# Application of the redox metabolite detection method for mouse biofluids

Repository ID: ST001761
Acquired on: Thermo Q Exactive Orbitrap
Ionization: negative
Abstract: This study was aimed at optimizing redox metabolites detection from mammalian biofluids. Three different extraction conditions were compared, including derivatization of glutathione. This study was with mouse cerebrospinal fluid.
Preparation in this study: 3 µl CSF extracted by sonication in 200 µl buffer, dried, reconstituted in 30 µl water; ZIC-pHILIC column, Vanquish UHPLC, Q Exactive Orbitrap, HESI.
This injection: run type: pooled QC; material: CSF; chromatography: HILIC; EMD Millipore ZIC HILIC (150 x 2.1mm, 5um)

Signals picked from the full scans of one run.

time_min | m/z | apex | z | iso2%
0.28 | 91.022 | 8.6e5 | - | -
0.36 | 135.971 | 7.7e5 | - | -
0.38 | 116.929 | 9.9e5 | - | -
0.46 | 94.981 | 2.1e6 | - | -
0.48 | 91.022 | 9.5e5 | - | -
0.48 | 143.108 | 8.6e5 | - | -
0.63 | 116.929 | 9.4e5 | - | -
0.63 | 91.022 | 9.1e5 | - | -
0.66 | 94.981 | 2.2e6 | - | -
0.71 | 135.971 | 7.3e5 | - | -
0.81 | 135.971 | 8.6e5 | - | -
1.13 | 143.108 | 8.4e5 | - | -
1.21 | 135.971 | 8.5e5 | 1 | -
1.23 | 91.022 | 8.6e5 | - | -
1.44 | 91.022 | 8.7e5 | - | -
1.84 | 298.943 | 7.9e6 | 1 | 4
1.86 | 94.981 | 2.5e6 | - | -
1.89 | 333.014 | 2.0e6 | 1 | 8
1.89 | 242.013 | 1.3e6 | 1 | 5
1.89 | 143.108 | 8.6e5 | - | -
1.91 | 226.018 | 3.2e6 | 1 | 4
1.93 | 422.997 | 1.4e7 | 1 | 8
1.93 | 379.007 | 1.2e7 | 1 | 8
1.93 | 350.976 | 2.0e6 | - | -
1.93 | 306.985 | 9.3e5 | 1 | 9
1.94 | 408.981 | 9.5e6 | 1 | 8
1.94 | 364.991 | 8.3e6 | 1 | 7
1.94 | 153.997 | 3.5e6 | 1 | 5
1.94 | 212.002 | 2.0e6 | 1 | 5
1.94 | 318.998 | 2.0e6 | 1 | 16
1.94 | 374.245 | 1.0e6 | 1 | -
1.94 | 91.022 | 9.5e5 | - | -
1.94 | 227.997 | 8.1e5 | 1 | 7
2.09 | 157.124 | 1.3e6 | - | -
2.09 | 135.971 | 9.2e5 | - | -
2.11 | 91.022 | 8.7e5 | - | -
2.14 | 171.139 | 3.9e6 | 1 | -
2.14 | 165.041 | 8.2e5 | 1 | 8
2.19 | 143.108 | 1.4e6 | 1 | -
2.36 | 94.981 | 2.4e6 | - | -
2.44 | 148.994 | 8.6e6 | - | -
2.44 | 155.986 | 6.8e6 | 1 | 31
2.44 | 120.999 | 2.8e6 | 1 | 1
2.44 | 94.981 | 2.4e6 | - | -
2.44 | 192.013 | 2.1e6 | 1 | -
2.44 | 515.983 | 2.0e6 | 1 | 7
2.44 | 115.077 | 1.5e6 | 1 | -
2.44 | 503.983 | 1.3e6 | 1 | 8
2.44 | 199.976 | 1.2e6 | 1 | 33
2.44 | 236.003 | 1.1e6 | 1 | 4
2.44 | 125.988 | 8.5e5 | 1 | 31
2.46 | 135.057 | 8.6e6 | 1 | -
2.46 | 91.022 | 9.4e5 | - | -
2.46 | 121.041 | 7.6e5 | 1 | -
2.59 | 179.996 | 1.3e6 | - | -
2.61 | 381.984 | 5.1e6 | 1 | 8
2.64 | 182.988 | 1.2e6 | 1 | 5
2.66 | 193.009 | 3.7e6 | - | -
2.66 | 94.981 | 2.4e6 | - | -
2.66 | 91.023 | 1.1e6 | - | -
2.69 | 185.011 | 1.0e6 | 1 | -
2.74 | 91.023 | 1.1e6 | - | -
2.74 | 143.109 | 8.8e5 | - | -
2.74 | 178.998 | 7.2e5 | - | -
2.79 | 148.995 | 1.1e7 | - | -
2.79 | 121.000 | 3.5e6 | - | -
2.79 | 170.003 | 1.2e6 | 1 | 31
2.79 | 147.021 | 7.0e5 | - | -
2.82 | 94.981 | 2.4e6 | - | -
2.87 | 157.016 | 6.9e6 | - | -
2.87 | 164.990 | 7.9e5 | 1 | 6
2.92 | 94.982 | 2.5e6 | - | -
2.97 | 143.109 | 9.0e5 | - | -
2.97 | 164.990 | 8.2e5 | - | -
2.99 | 178.993 | 2.2e7 | 1 | 4
2.99 | 169.993 | 4.2e6 | - | -
2.99 | 91.023 | 1.1e6 | - | -
3.02 | 157.015 | 1.5e7 | 1 | 1
3.02 | 148.995 | 1.2e7 | - | -
3.02 | 121.000 | 4.1e6 | - | -
3.02 | 94.981 | 2.5e6 | - | -
3.09 | 184.962 | 2.0e6 | - | -
3.11 | 381.973 | 3.7e6 | - | -
3.12 | 147.021 | 7.4e5 | - | -
3.14 | 222.984 | 5.6e6 | - | -
3.14 | 446.975 | 3.8e6 | 1 | -
3.14 | 154.965 | 1.5e6 | - | -
3.17 | 152.990 | 2.5e6 | - | -
3.22 | 148.996 | 1.1e7 | - | -
3.22 | 458.914 | 5.6e6 | 1 | 18
3.22 | 121.000 | 3.9e6 | - | -
3.24 | 365.979 | 8.6e6 | 1 | 9
3.24 | 410.964 | 4.5e6 | - | -
3.24 | 274.987 | 1.8e6 | 1 | 10
3.24 | 122.992 | 1.4e6 | - | -
3.27 | 126.969 | 2.1e6 | - | -
3.29 | 319.973 | 1.1e6 | - | -
3.32 | 187.027 | 2.2e6 | 1 | -
3.32 | 124.995 | 1.2e6 | - | -
3.34 | 178.994 | 2.2e7 | - | -
3.34 | 121.000 | 4.2e6 | - | -
3.34 | 149.999 | 1.1e6 | - | -
3.34 | 411.968 | 7.8e5 | - | -
3.34 | 426.971 | 7.3e5 | - | -
3.37 | 170.011 | 1.4e6 | - | -
3.39 | 135.987 | 8.0e5 | - | -
3.42 | 426.940 | 9.9e7 | 1 | 12
3.42 | 292.966 | 3.8e6 | 1 | -
3.42 | 94.981 | 2.5e6 | - | -
3.42 | 91.023 | 1.0e6 | - | -
3.42 | 135.972 | 9.0e5 | - | -
3.42 | 123.010 | 7.2e5 | - | -
3.43 | 382.950 | 9.7e5 | - | -
3.44 | 126.969 | 5.2e6 | - | -
3.44 | 338.960 | 2.4e6 | 1 | 13
3.44 | 291.959 | 7.7e5 | - | -
3.46 | 228.952 | 8.7e6 | - | -
3.46 | 289.955 | 1.1e6 | - | -
3.46 | 136.005 | 7.8e5 | - | -
3.49 | 184.962 | 3.7e7 | 1 | 10
3.49 | 138.987 | 1.7e7 | - | -
3.49 | 154.964 | 1.3e7 | 1 | 3
3.49 | 142.964 | 1.1e6 | - | -
3.49 | 230.948 | 8.0e5 | - | -
3.51 | 143.109 | 8.5e5 | - | -
3.54 | 110.992 | 7.9e6 | - | -
3.54 | 822.918 | 1.4e6 | - | -
3.54 | 170.996 | 7.5e5 | - | -
3.59 | 122.992 | 1.0e7 | - | -
3.59 | 153.993 | 3.0e6 | - | -
3.59 | 156.960 | 1.5e6 | - | -
3.66 | 152.990 | 8.1e7 | - | -
3.69 | 395.009 | 9.5e5 | - | -
3.69 | 229.999 | 8.4e5 | - | -
3.69 | 226.009 | 7.8e5 | - | -
3.71 | 185.010 | 4.0e6 | - | -
3.71 | 258.009 | 1.4e6 | - | -
3.71 | 138.992 | 1.3e6 | - | -
3.71 | 259.000 | 1.1e6 | - | -
3.71 | 105.022 | 7.0e5 | - | -
3.73 | 122.992 | 1.9e7 | - | -
3.73 | 812.928 | 1.8e6 | - | -
3.73 | 129.020 | 9.2e5 | - | -
3.76 | 197.987 | 5.3e7 | - | -
3.76 | 110.991 | 2.1e7 | - | -
3.76 | 154.985 | 4.8e6 | 1 | -
3.76 | 172.023 | 3.4e6 | - | -
3.78 | 140.982 | 7.9e6 | - | -
3.78 | 153.993 | 6.9e6 | - | -
3.78 | 394.933 | 2.1e6 | - | -
3.78 | 258.093 | 1.2e6 | - | -
3.81 | 416.950 | 1.9e6 | - | -
3.81 | 257.940 | 1.7e6 | - | -
3.81 | 258.012 | 1.4e6 | - | -
3.81 | 306.970 | 1.2e6 | - | -
3.81 | 138.992 | 1.2e6 | - | -
3.81 | 262.990 | 1.1e6 | - | -
3.81 | 395.056 | 7.6e5 | - | -
3.81 | 87.997 | 7.3e5 | - | -
3.83 | 259.000 | 1.5e6 | - | -
3.83 | 257.933 | 1.1e6 | - | -
3.83 | 258.029 | 1.1e6 | - | -
3.83 | 170.992 | 7.8e5 | - | -
3.86 | 138.992 | 1.8e6 | - | -
3.88 | 110.992 | 2.4e7 | - | -
3.88 | 307.005 | 9.4e5 | - | -
3.88 | 202.014 | 7.9e5 | - | -
3.90 | 201.022 | 2.7e6 | - | -
3.90 | 261.997 | 2.4e6 | - | -
3.90 | 229.017 | 1.5e6 | - | -
3.90 | 153.989 | 1.3e6 | - | -
3.93 | 242.983 | 1.2e7 | - | -
3.93 | 153.993 | 9.7e6 | - | -
3.93 | 233.982 | 7.0e6 | - | -
3.93 | 197.481 | 3.4e6 | - | -
3.93 | 226.010 | 2.0e6 | - | -
3.93 | 352.982 | 1.5e6 | - | -
3.93 | 306.969 | 1.1e6 | - | -
3.93 | 305.980 | 9.1e5 | - | -
3.93 | 394.918 | 8.7e5 | - | -
3.93 | 177.003 | 8.5e5 | - | -
3.95 | 200.018 | 1.8e7 | - | -
3.95 | 204.980 | 5.7e6 | - | -
3.95 | 171.988 | 5.2e6 | - | -
3.95 | 215.996 | 4.9e6 | - | -
3.95 | 124.987 | 2.5e6 | - | -
3.95 | 277.997 | 2.3e6 | - | -
3.95 | 198.003 | 2.2e6 | - | -
3.95 | 112.987 | 1.8e6 | - | -
3.95 | 168.046 | 1.8e6 | - | -
3.95 | 123.999 | 1.6e6 | - | -
3.95 | 395.010 | 1.4e6 | - | -
3.95 | 176.985 | 1.4e6 | - | -
3.98 | 257.994 | 1.7e7 | - | -
3.98 | 394.940 | 8.1e6 | 1 | -
3.98 | 394.989 | 6.8e6 | - | -
3.98 | 352.973 | 6.8e6 | - | -
3.98 | 258.005 | 4.1e6 | - | -
3.98 | 259.971 | 3.1e6 | - | -
3.98 | 177.980 | 2.8e6 | - | -
